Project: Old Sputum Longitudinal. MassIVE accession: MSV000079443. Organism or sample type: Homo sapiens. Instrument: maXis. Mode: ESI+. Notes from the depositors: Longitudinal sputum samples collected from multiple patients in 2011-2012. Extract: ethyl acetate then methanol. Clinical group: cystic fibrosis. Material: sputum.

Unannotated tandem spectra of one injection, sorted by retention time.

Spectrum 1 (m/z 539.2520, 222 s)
Big peaks (>30%): 263.1353,249.1163
Mid-size peaks (5-30%): 264.1414,217.1287,277.1103,190.0219,143.0762,444.4595,457.4423,337.1490,114.0320,116.0636,380.2396,94.1221

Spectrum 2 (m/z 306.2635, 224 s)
Big peaks (>30%): 244.2236,152.9973,132.0959
Mid-size peaks (5-30%): 137.0083,262.2298,102.0833,61.9232,108.8756,113.0504,146.1107,143.9924,113.0652,245.2297,228.0596

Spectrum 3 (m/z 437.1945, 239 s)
Big peaks (>30%): 108.0632,297.8631,435.2598,431.7585,264.0208,303.1157,336.3675,165.1617,259.0786,129.0840,337.1233,423.1616,420.2608,288.2486

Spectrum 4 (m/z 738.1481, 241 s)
Big peaks (>30%): 696.3627,614.8307,665.3759,570.7803,298.1583,401.2222,469.2442,407.7362,605.3252,561.2806,323.2058,458.2281,663.7706,615.3223

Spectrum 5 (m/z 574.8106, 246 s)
Big peaks (>30%): 459.4266,574.8092,437.2489,293.0614,387.1251,217.0749,437.2031,487.2690,520.8361,138.0690,311.1345,379.2272,161.0125,292.1255

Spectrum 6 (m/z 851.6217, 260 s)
Big peaks (>30%): 437.1955,438.1872,116.0647
Mid-size peaks (5-30%): 807.9865,732.8478,127.0799,570.9516,808.0170,509.7684,345.2889,619.9658,823.4376,449.2367,176.0965

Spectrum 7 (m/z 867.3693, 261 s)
Big peaks (>30%): 453.1650
Mid-size peaks (5-30%): 437.1826,318.1575,438.2065,280.1321,454.1664,189.0849,669.3593,571.7933,610.7217,129.9761,452.9255,557.3190,632.8118

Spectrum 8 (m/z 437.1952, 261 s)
Big peaks (>30%): 437.1906
Mid-size peaks (5-30%): 303.1157,381.0315,433.3021,319.2268,194.1470,380.1581,168.9626,382.3491,266.1945,309.6627,159.0671,239.0227,180.9961

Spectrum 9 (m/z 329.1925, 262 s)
Big peaks (>30%): 119.0796,212.9182,176.8975,184.0631,280.9121,295.8648,222.9893
Mid-size peaks (5-30%): 179.0634

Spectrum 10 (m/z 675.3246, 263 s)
Big peaks (>30%): 437.1927,438.1963
Mid-size peaks (5-30%): 127.0822,247.0650,362.8303,504.8204,133.0794,543.3782,530.3466,541.3071,439.1906,289.2155,156.9416,359.6841

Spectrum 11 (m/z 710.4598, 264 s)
Big peaks (>30%): 437.1961,707.1763,301.1099,439.8366,182.0280,268.9510,410.8438,661.3437,678.3562,295.0508,438.2032,433.2812,295.1533,671.6572

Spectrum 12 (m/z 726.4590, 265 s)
Big peaks (>30%): 312.2487,437.1965
Mid-size peaks (5-30%): 313.2519,589.7535,455.2362,579.7994,634.8355,610.9283,629.1238,312.1392,453.1628,455.2744,621.2343,635.7482

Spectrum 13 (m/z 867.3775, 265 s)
Big peaks (>30%): 453.1677,454.1690
Mid-size peaks (5-30%): 829.9847,437.0121,730.3779,782.4282,560.8096,512.2409,611.9073,430.2467,562.7665,327.9265,118.0742,383.2286

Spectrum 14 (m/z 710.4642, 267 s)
Big peaks (>30%): 437.1916,438.1930
Mid-size peaks (5-30%): 463.7787,552.7681,318.8820,359.2165,439.2069,247.8162,283.9614,133.0748,633.1727,608.1044,623.2545,309.9744

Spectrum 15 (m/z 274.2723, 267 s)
Big peaks (>30%): 256.2586,102.0841,194.0943,93.1172,106.0663,132.0965,164.9292,193.0092,150.9503,106.0807,222.9357,255.8161
Mid-size peaks (5-30%): 247.0869,178.0451

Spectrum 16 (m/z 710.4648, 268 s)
Big peaks (>30%): 437.1918,438.1972,347.2142
Mid-size peaks (5-30%): 302.2537,318.1541,374.8930,510.8101,603.1835,297.1802,395.8526,128.9507,360.9568,577.8275,102.0479

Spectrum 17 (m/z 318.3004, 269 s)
Big peaks (>30%): 256.2585,316.3152
Mid-size peaks (5-30%): 217.1163,257.2643,247.0058,160.0322,270.2742,198.0503,128.9462,261.0713,218.1171,299.1937,167.8859,318.3033

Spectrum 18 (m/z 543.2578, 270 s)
Big peaks (>30%): 437.1923,438.1825,442.4836
Mid-size peaks (5-30%): 301.0377,434.0895,164.9242,244.1437,524.9225,253.1599,395.9795,497.2503,204.7817,413.8337,471.9121

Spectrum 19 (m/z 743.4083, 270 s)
Big peaks (>30%): 437.1931,438.1970
Mid-size peaks (5-30%): 537.2097,402.9463,590.7838,612.2378,339.2750,698.9476,516.0038,368.8851,740.4301,453.1675,537.8047,606.7711

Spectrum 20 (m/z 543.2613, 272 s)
Big peaks (>30%): 437.1915,438.1877,454.4557,261.9206,410.8883,309.1273,252.1667,543.2532,372.1746,429.1087,382.4269,465.1336
Mid-size peaks (5-30%): 241.1065,298.9045

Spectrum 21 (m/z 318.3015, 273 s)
Big peaks (>30%): 256.2554,318.2978,300.2784,257.2629,212.9180,113.0546,126.1240,316.3255,258.2690,298.3027,146.1106,125.0160,221.1214,102.0842

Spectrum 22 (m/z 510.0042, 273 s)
Big peaks (>30%): 498.4857,184.2142,500.5158,426.8365,508.4610,144.0687,286.1514,507.4913,507.9991,480.4736
Mid-size peaks (5-30%): 317.8914,436.0062,302.9597,408.2508

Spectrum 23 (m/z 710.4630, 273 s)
Big peaks (>30%): 437.1901
Mid-size peaks (5-30%): 438.2004,548.2539,296.2460,279.9158,453.1755,277.9255,437.9859,562.8043,616.7942,245.1174,433.8569,567.3160,404.9971

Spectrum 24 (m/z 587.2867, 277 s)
Big peaks (>30%): 437.1882,173.0755,438.1916
Mid-size peaks (5-30%): 389.2183,174.0771,133.0792,439.1980,438.2344,446.7982,171.0662,531.1298,172.9685,430.9028,334.7928

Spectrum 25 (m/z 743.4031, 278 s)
Big peaks (>30%): 437.1904,438.1903
Mid-size peaks (5-30%): 373.3917,168.0997,585.8363,654.7236,577.8460,439.2314,139.1301,439.1984,580.7958,496.1523,175.0287,614.8434

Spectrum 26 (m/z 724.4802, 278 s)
Big peaks (>30%): 437.1916,438.1973
Mid-size peaks (5-30%): 453.1539,311.1555,621.1296,309.1268,666.4897,546.8102,439.1896,519.7787,531.8544,146.9751,226.9339,437.9480

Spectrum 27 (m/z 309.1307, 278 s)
Big peaks (>30%): 121.0065,137.0009,171.0091,257.0713,208.9017,84.0471,123.0007,272.2104
Mid-size peaks (5-30%): 219.8627,161.0935,158.9666,152.9951,185.1306,299.1038

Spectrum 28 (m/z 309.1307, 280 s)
Big peaks (>30%): 152.9975,171.0085,136.9989,121.0077,159.0696,296.1761,189.0030,156.0130,122.9998,213.0778,137.9991,217.8937,135.0351,211.0935

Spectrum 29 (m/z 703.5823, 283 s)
Big peaks (>30%): 184.0683
Mid-size peaks (5-30%): 98.9780,437.1865,471.1729,185.0929,185.0712,438.1923,263.9012,543.8513,465.2965,406.9013,664.8222,288.2892,590.1268

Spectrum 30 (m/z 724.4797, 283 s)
Big peaks (>30%): 437.1869,438.1963
Mid-size peaks (5-30%): 681.8480,211.1017,582.7303,217.0810,311.1641,158.9567,430.2221,374.8429,219.1083,642.1703,364.2642,618.1093

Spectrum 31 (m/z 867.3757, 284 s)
Big peaks (>30%): 453.1658
Mid-size peaks (5-30%): 454.1702,455.1646,437.1870,453.8025,830.0163,346.9658,324.0363,717.9304,353.2383
Small peaks (<5%): 660.6888,366.8013,235.0985,685.6819

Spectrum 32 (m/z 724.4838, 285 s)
Big peaks (>30%): 437.1913,337.2705,438.1889
Mid-size peaks (5-30%): 561.5354,218.7432,362.3112,107.9578,245.1205,387.0628,476.8776,582.0724,592.1088,119.0795,482.9445

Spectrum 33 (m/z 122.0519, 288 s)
Big peaks (>30%): 106.0571,107.0658
Mid-size peaks (5-30%): 101.9414

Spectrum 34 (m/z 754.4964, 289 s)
Big peaks (>30%): 340.2786,437.1896,438.1960
Mid-size peaks (5-30%): 388.3124,340.3235,602.6558,364.2452,679.3409,226.9491,590.1981,437.4115,621.9982,733.4244,354.9643

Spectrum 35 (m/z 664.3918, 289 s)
Big peaks (>30%): 438.1940,437.1955,374.8467,439.2276,519.8110,274.9451
Mid-size peaks (5-30%): 577.2106,326.8826,249.2715,344.1698,439.1942,331.8763,353.1785,452.9934

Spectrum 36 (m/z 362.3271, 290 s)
Big peaks (>30%): 301.2861,300.2850,360.2618
Mid-size peaks (5-30%): 157.0236,242.0930,250.0764,97.9849,200.1839,257.2661,102.0844,135.0837,232.0761,99.0533,231.9398

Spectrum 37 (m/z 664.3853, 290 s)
Big peaks (>30%): 437.1898,438.1896
Mid-size peaks (5-30%): 336.1233,375.1243,149.0157,524.8128,469.4817,430.8208,507.1567,289.1040,244.2586,503.7528,534.8187,600.1191

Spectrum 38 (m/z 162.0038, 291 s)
Big peaks (>30%): 159.0120,136.0289,108.0716,160.0901,119.0514,146.0819,145.0664,104.0394

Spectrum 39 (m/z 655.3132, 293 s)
Big peaks (>30%): 241.1039,133.0817,592.0024,394.1879,585.1293,473.5555,238.2082,437.1947,599.0813,388.8891,244.2554,409.1720,239.1549,158.9567

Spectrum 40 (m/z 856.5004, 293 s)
Big peaks (>30%): 437.1913,438.1936,439.1954
Mid-size peaks (5-30%): 723.9081,777.8218,487.4365,439.8242,438.3234,657.1855,779.2985,639.0786,742.9543,693.9119,819.0593

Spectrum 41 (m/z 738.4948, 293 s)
Big peaks (>30%): 437.1906,438.1930
Mid-size peaks (5-30%): 492.7305,200.1360,652.8320,508.6093,204.0931,487.1159,640.7444,558.9644,134.9958,324.2907,493.2430,593.7949

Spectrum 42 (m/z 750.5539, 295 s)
Big peaks (>30%): 437.1901,340.2773
Mid-size peaks (5-30%): 340.1473,334.2326,362.9098,732.3954,454.1797,581.1174,589.4635,361.2669,134.9911,488.9484,579.4496,525.1315

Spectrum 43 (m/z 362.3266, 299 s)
Big peaks (>30%): 300.2873,362.3279,232.0749,301.2887,212.2431,257.2697,343.2697
Mid-size peaks (5-30%): 238.2519,249.0955,337.6713,256.2603,132.1125,126.9947,132.0942

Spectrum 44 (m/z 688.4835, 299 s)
Big peaks (>30%): 274.2695
Mid-size peaks (5-30%): 275.2726,296.2513,519.0944,281.2654,415.8755,288.9211,578.3199,109.9431,91.9611,227.0689,271.0988,297.2658
Small peaks (<5%): 271.2134

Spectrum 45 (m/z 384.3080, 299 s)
Big peaks (>30%): 384.3060,341.2359,299.2208,96.0369,170.9128,256.8863,121.0700,298.1309,199.0622,328.9432
Mid-size peaks (5-30%): 221.7964,243.0689,137.0004,368.7814

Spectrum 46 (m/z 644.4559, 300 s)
Big peaks (>30%): 230.2420,231.2503
Mid-size peaks (5-30%): 158.9716,350.2568,514.0524,332.7320,230.0134,53.8938,341.2856,437.1908,324.2547,296.2472,500.1819,441.8581

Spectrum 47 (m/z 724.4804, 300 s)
Big peaks (>30%): 437.1897,438.1916
Mid-size peaks (5-30%): 453.1630,340.2822,481.0616,261.9525,296.2650,701.7844,310.2733,658.9049,316.0105,630.0320,538.8055,301.1926

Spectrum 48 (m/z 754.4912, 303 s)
Big peaks (>30%): 340.2795
Mid-size peaks (5-30%): 341.2804,437.1924,342.2835,438.1928
Small peaks (<5%): 361.2679

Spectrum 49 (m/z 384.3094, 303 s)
Big peaks (>30%): 384.3064
Mid-size peaks (5-30%): 367.1826,340.3164,95.0762,354.3387,229.7844,228.9136,279.1342,105.0606,256.1919,113.0885,317.0196,345.8958,339.2162

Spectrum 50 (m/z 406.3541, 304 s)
Big peaks (>30%): 300.2869,301.2865,344.3154,406.3498
Mid-size peaks (5-30%): 256.2638,146.1145,132.0933,239.2594,176.1262,150.0368,321.2131,345.3186,178.0529,195.1211

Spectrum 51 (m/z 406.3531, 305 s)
Big peaks (>30%): 300.2878,406.3544,301.2929,344.3102,149.0384
Mid-size peaks (5-30%): 177.9362,256.2595,176.0490,167.0464,268.8889,176.1198,318.3137,396.9458,232.9406

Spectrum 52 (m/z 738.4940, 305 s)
Big peaks (>30%): 437.1909
Mid-size peaks (5-30%): 438.1925,378.9602,468.9471,446.1260,293.0446,546.7363,598.7988,675.5453,276.1142,562.9648,329.2321,341.2785,437.2659

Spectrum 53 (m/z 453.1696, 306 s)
Big peaks (>30%): 453.1659,182.0817,338.8498,323.1560,233.0713,301.8630,405.2055,160.9168,197.0100,436.2307,451.3690,407.3268
Mid-size peaks (5-30%): 356.1686,274.6978

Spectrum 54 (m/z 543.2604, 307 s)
Big peaks (>30%): 437.1936
Mid-size peaks (5-30%): 386.9612,119.0773,375.3516,403.9810,424.1527,308.9069,419.7146,460.5024,127.0652,517.0931,165.0825,136.1240,183.1437

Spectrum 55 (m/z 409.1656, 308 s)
Big peaks (>30%): 409.1640,285.0216,277.1597,222.8940,300.9923,120.0824,345.3074,247.0836
Mid-size peaks (5-30%): 272.0528,302.9596,142.9937,407.2221,227.0329,334.9422

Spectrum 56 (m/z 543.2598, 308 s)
Big peaks (>30%): 437.1902,439.2037,438.1956
Mid-size peaks (5-30%): 410.1623,521.1088,386.4718,129.0816,437.0119,440.1953,335.2845,434.3874,127.0642,407.0455,409.1556

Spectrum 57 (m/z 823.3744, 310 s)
Big peaks (>30%): 437.1906,438.1920,409.1595
Mid-size peaks (5-30%): 410.1665,480.5117,484.7776,280.2718,405.2650,377.9999,406.1105,480.3242,662.0746,499.1320,674.2421

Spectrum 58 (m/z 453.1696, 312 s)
Big peaks (>30%): 453.1668,197.0267,338.0390,211.0409,144.9920,164.0156,419.8857,383.1779,393.0944
Mid-size peaks (5-30%): 119.0816,301.1305,337.0210,395.1047,340.0189

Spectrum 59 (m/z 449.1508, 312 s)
Big peaks (>30%): 337.0179,338.0200,393.0804,394.0945,74.9379
Mid-size peaks (5-30%): 322.8877,421.2198,142.0721,342.9012,397.0013,180.9756,320.8460,283.8339,307.0074

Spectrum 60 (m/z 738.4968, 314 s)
Big peaks (>30%): 437.1918,438.1915
Mid-size peaks (5-30%): 439.2029,571.3367,118.9666,454.1713,293.9171,368.3079,106.9451,524.8306,589.0482,453.1630,558.9829,507.7972

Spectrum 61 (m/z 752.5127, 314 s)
Big peaks (>30%): 437.1896,107.9598
Mid-size peaks (5-30%): 439.1906,340.2805,415.0280,294.0706,406.8851,364.8833,438.1999,207.1313,240.0171,577.9708,655.0092,696.1670

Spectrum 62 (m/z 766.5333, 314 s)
Big peaks (>30%): 437.1936,455.9538,668.2325
Mid-size peaks (5-30%): 745.0432,295.1942,438.2019,220.9320,292.9016,620.1338,295.1463,728.0676,387.3994,354.2898,282.0401

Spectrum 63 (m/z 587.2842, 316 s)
Big peaks (>30%): 437.1962,438.2032,173.0750,172.0906,454.1755,453.2263
Mid-size peaks (5-30%): 437.1327,483.8192,507.2504,372.1667,386.1278,403.1015,564.9113,453.1585

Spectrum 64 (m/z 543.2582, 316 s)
Big peaks (>30%): 437.1917
Mid-size peaks (5-30%): 438.1962,254.0942,310.2725,171.1340,329.1671,402.4227,259.0561,190.0821,428.3587,439.1912,345.8993,209.0456,127.0644

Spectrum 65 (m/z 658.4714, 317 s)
Big peaks (>30%): 244.2601
Mid-size peaks (5-30%): 245.2630,437.1952,241.0980,438.1901,179.1272,604.5573,136.0010,222.2085,509.1657,545.2720,615.9102,276.9082,616.1620

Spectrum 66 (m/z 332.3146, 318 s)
Big peaks (>30%): 270.2759,332.3145,330.3296,271.2765
Mid-size peaks (5-30%): 270.3260,209.0369,225.0885,104.9708,106.0820,132.0965,226.2452,214.9200,239.2378,256.9820

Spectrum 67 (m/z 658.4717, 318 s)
Big peaks (>30%): 244.2579,245.2603
Mid-size peaks (5-30%): 437.1895,241.0985,404.7128,147.1151,102.9826,226.2422,468.5722,578.0999,523.0135,438.2027,244.1371,497.2495

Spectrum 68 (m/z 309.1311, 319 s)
Big peaks (>30%): 136.9996,152.9972,121.0020,171.0105,146.0647,222.0096,135.0396,243.1246,65.9673,155.0129,177.0004,232.9343,241.1031,242.9137

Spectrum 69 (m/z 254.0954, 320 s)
Big peaks (>30%): 107.0776,123.0305,91.0427,102.9603,180.9450,96.0193,166.9357,230.9225,167.9088,87.0077,119.0783,209.0454,136.0263,239.1669

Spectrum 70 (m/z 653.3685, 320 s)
Big peaks (>30%): 437.1896
Mid-size peaks (5-30%): 438.1909,241.0989,439.1979,574.2837,423.2308,402.4942,257.7350,520.0191,439.0049,481.1050,355.1439,436.0723,438.1354

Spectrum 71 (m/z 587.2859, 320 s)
Big peaks (>30%): 437.1891,173.0748,438.1989
Mid-size peaks (5-30%): 456.8162,391.0140,172.0913,474.2695,436.8329,395.4683,506.7348,175.0866,382.9089,177.1248,189.0356

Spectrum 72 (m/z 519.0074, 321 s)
Big peaks (>30%): 507.4964,498.4827,380.2548,481.0027,95.0043,451.5007,281.1353,424.4757,508.4968,516.1477,476.7602,219.1671,248.0008,149.0375

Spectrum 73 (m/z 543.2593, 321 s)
Big peaks (>30%): 437.1891
Mid-size peaks (5-30%): 438.1949,391.2859,127.0663,229.0610,130.1554,209.0427,387.2467,333.8508,345.9103,392.8577,293.1400,410.1342,288.2823

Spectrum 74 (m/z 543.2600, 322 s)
Big peaks (>30%): 437.1917,438.1945
Mid-size peaks (5-30%): 287.8130,195.0128,427.3752,453.1628,264.9332,319.1449,440.2038,127.0758,130.1554,239.1702,437.2534,438.2441

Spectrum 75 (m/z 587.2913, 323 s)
Big peaks (>30%): 437.1884,438.1894
Mid-size peaks (5-30%): 173.0728,174.0852,409.1558,367.1100,357.0251,483.1325,180.0951,439.0316,62.0830,452.7817,481.6512,585.3458

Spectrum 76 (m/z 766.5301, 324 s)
Big peaks (>30%): 437.1905,438.1897
Mid-size peaks (5-30%): 439.2043,104.0616,350.1899,133.0793,363.0842,538.1686,449.2157,297.0944,434.0227,516.2382,269.3295,372.6735

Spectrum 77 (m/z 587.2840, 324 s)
Big peaks (>30%): 437.1923,173.0724,438.1934,438.2482
Mid-size peaks (5-30%): 172.0916,323.1666,172.9634,303.0081,525.9343,219.0170,268.9346,437.8360,294.1321,369.9133

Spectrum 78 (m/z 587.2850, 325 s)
Big peaks (>30%): 437.1905,173.0716
Mid-size peaks (5-30%): 564.0460,274.8427,438.1931,500.3242,290.1397,323.0020,379.9366,468.8047,582.7587,420.8604,172.0898,439.1911

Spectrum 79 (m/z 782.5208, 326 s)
Big peaks (>30%): 368.3113,438.2062,369.3140
Mid-size peaks (5-30%): 370.3226,414.6631,454.1499,313.1804,453.1583,199.7898,340.4041,456.2978,506.9948,420.9624,594.1096

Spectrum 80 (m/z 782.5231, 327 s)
Big peaks (>30%): 368.3112,453.1920,437.1911,438.1898
Mid-size peaks (5-30%): 633.9730,200.1358,627.2982,440.1951,369.3134,255.1099,479.1782,366.2068,622.7818,150.9722

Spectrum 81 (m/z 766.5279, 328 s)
Big peaks (>30%): 437.1892,288.9210
Mid-size peaks (5-30%): 247.2118,264.9913,616.1813,706.7314,432.8710,502.8194,356.3598,358.9070,515.9442,349.1890,348.3381,354.2522

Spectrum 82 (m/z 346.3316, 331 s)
Big peaks (>30%): 284.2911,346.3282
Mid-size peaks (5-30%): 285.2931,232.9314,146.1146,240.2297,240.2667,335.0696,102.0880,117.0667,105.0279,150.1093,266.2754,161.0883

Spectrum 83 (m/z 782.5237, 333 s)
Big peaks (>30%): 368.3109
Mid-size peaks (5-30%): 369.3131,437.1933,438.1952
Small peaks (<5%): 370.3209

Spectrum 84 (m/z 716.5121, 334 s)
Big peaks (>30%): 302.3033,437.1870
Mid-size peaks (5-30%): 368.3095,303.3072,577.3875,306.1853,438.2199,530.2960,327.0336,457.3909,498.2395,537.1075,301.1740,426.8982

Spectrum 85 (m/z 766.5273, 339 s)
Big peaks (>30%): 437.1897
Mid-size peaks (5-30%): 352.3173,438.1941,439.1881,336.1739,451.1978,300.2816,437.1018,240.1618,258.7166,437.2471,762.4942,354.2644,567.1497

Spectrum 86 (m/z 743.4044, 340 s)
Big peaks (>30%): 437.1888
Mid-size peaks (5-30%): 136.0031,703.5034,436.8413,600.8593,133.0759,300.1024,579.3727,331.3362,233.0771,415.2101,453.8700,376.7941,558.1409

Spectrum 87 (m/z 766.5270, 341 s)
Big peaks (>30%): 437.1889,438.1921,352.3137
Mid-size peaks (5-30%): 287.0979,288.9162,553.8348,114.1275,411.7959,724.9306,749.5302,506.8696,633.2274,335.6964,336.9516

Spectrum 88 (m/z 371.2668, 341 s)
Big peaks (>30%): 347.2275,371.2679,172.0514,308.9102,338.3664,106.0806,347.7330,135.1114,173.0393,362.7582,286.0740,369.3220,339.2306,120.0847

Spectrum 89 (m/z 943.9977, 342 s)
Big peaks (>30%): 943.9948,437.1868,780.7540,525.9844,574.2938
Mid-size peaks (5-30%): 753.1785,805.7162,845.6509,588.1070,605.6044,823.7175,345.0192,438.2024,813.4715

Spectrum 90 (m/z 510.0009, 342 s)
Big peaks (>30%): 507.3315,451.4810,151.0945,456.0770,498.9814,451.9988,507.9990,498.4787,358.8770,495.1874,371.2576,507.4973,482.3019,506.2964

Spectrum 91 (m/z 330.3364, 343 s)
Big peaks (>30%): 312.3235,102.0844,163.0995,296.9022,101.9976,310.3104,158.1148,174.9708,130.0827,60.9018
Mid-size peaks (5-30%): 159.0770,229.9983,284.2864,106.0806
